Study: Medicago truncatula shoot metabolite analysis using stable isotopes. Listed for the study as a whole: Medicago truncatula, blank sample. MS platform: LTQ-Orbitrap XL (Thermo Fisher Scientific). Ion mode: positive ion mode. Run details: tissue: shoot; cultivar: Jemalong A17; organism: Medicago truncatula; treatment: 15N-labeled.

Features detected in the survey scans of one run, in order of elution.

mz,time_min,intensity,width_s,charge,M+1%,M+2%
461.200,20.04,1.3e5,9,-,-,-
404.156,20.07,5.8e5,9,1,17,-
186.957,20.07,3.5e5,7,-,-,-
404.229,20.07,3.2e5,19,1,22,15
613.179,20.07,2.8e5,7,1,28,13
442.129,20.07,2.1e5,5,-,-,-
158.962,20.07,1.9e5,7,-,-,-
261.087,20.07,1.5e5,11,-,-,-
317.137,20.07,1.4e5,7,-,-,-
406.010,20.07,1.2e5,9,-,-,-
635.161,20.07,1.1e5,7,-,-,-
234.599,20.10,6.0e5,9,2,21,-
712.330,20.10,5.4e5,7,1,27,-
799.410,20.10,3.8e5,7,-,-,-
408.191,20.10,3.6e5,7,2,42,-
717.285,20.10,3.5e5,7,1,27,-
473.170,20.10,2.9e5,9,1,19,-
367.129,20.10,2.6e5,7,-,-,-
324.119,20.10,2.4e5,9,-,-,-
223.091,20.10,2.4e5,9,2,23,-
695.303,20.10,2.1e5,7,-,-,-
681.278,20.10,1.8e5,9,-,-,-
371.207,20.10,1.4e5,9,-,-,-
409.111,20.10,1.3e5,11,-,-,-
728.371,20.13,3.9e5,7,-,-,-
733.327,20.13,2.3e5,7,1,28,-
214.086,20.13,2.3e5,9,2,20,-
375.149,20.13,1.5e5,7,2,34,-
345.145,20.13,1.2e5,9,-,-,-
408.214,20.13,1.1e5,9,-,-,-
345.116,20.16,6.9e5,9,1,16,-
440.218,20.16,5.5e5,9,1,21,-
395.160,20.16,5.3e5,11,1,20,-
368.192,20.16,4.6e5,7,-,-,-
454.229,20.16,4.1e5,13,1,24,-
438.224,20.16,3.1e5,9,-,-,-
393.166,20.16,3.1e5,9,-,-,-
394.163,20.16,3.0e5,9,-,-,-
439.222,20.16,2.6e5,9,-,-,-
201.558,20.16,2.3e5,9,2,19,-
